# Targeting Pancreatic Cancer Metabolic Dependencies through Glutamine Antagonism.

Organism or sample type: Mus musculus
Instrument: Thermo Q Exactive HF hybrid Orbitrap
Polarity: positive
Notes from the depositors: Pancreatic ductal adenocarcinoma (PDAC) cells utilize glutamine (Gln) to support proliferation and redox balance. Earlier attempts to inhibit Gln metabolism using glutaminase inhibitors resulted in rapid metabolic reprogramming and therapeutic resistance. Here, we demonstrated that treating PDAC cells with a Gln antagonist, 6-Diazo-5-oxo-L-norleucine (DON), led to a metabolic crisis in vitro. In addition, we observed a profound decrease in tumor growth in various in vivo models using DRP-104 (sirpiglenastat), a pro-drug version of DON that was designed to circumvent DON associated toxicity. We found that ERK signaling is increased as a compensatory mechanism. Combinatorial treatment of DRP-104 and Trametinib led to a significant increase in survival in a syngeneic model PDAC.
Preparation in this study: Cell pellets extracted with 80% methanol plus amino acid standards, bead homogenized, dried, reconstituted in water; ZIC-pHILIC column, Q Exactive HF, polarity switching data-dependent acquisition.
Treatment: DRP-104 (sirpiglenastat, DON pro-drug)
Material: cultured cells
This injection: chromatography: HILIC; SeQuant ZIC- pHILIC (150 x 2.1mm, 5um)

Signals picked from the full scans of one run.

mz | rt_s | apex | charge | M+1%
121.9150 | 1119 | 3.8e4 | - | -
235.0799 | 1122 | 1.8e5 | - | -
325.1594 | 1122 | 1.2e5 | 1 | 12
347.1413 | 1122 | 3.7e4 | - | -
156.0767 | 1124 | 4.5e4 | - | -
405.1981 | 1125 | 4.6e4 | 1 | 25
236.0723 | 1127 | 9.4e4 | - | -
193.0947 | 1127 | 6.6e4 | - | -
186.9118 | 1127 | 6.3e4 | - | -
212.0339 | 1130 | 4.1e4 | - | -
251.0538 | 1132 | 3.9e4 | - | -
714.6405 | 1140 | 3.8e4 | - | -
212.0337 | 1140 | 3.7e4 | - | -
212.1513 | 1143 | 6.6e4 | - | -
121.9153 | 1149 | 5.5e4 | - | -
121.9373 | 1150 | 4.4e4 | - | -
906.5746 | 1151 | 3.8e4 | - | -
121.9159 | 1153 | 5.5e4 | - | -
714.8043 | 1153 | 4.9e4 | - | -
121.9385 | 1153 | 4.9e4 | - | -
121.8936 | 1153 | 4.7e4 | - | -
709.7890 | 1153 | 3.8e4 | - | -
78.0265 | 1153 | 3.8e4 | - | -
423.1808 | 1154 | 4.7e4 | - | -
714.9741 | 1154 | 3.6e4 | - | -
215.0936 | 1155 | 6.6e4 | - | -
121.9177 | 1155 | 6.4e4 | - | -
78.0159 | 1155 | 4.8e4 | - | -
78.0383 | 1155 | 4.7e4 | - | -
129.1023 | 1157 | 1.9e5 | - | -
212.0389 | 1157 | 8.0e4 | - | -
121.9397 | 1157 | 5.0e4 | - | -
78.0267 | 1157 | 3.7e4 | - | -
199.0908 | 1158 | 1.7e5 | - | -
137.1161 | 1158 | 9.9e4 | - | -
136.1000 | 1158 | 8.6e4 | - | -
212.1523 | 1158 | 5.7e4 | - | -
231.0688 | 1158 | 4.7e4 | - | -
89.0917 | 1159 | 5.0e4 | - | -
154.1235 | 1161 | 1.6e5 | - | -
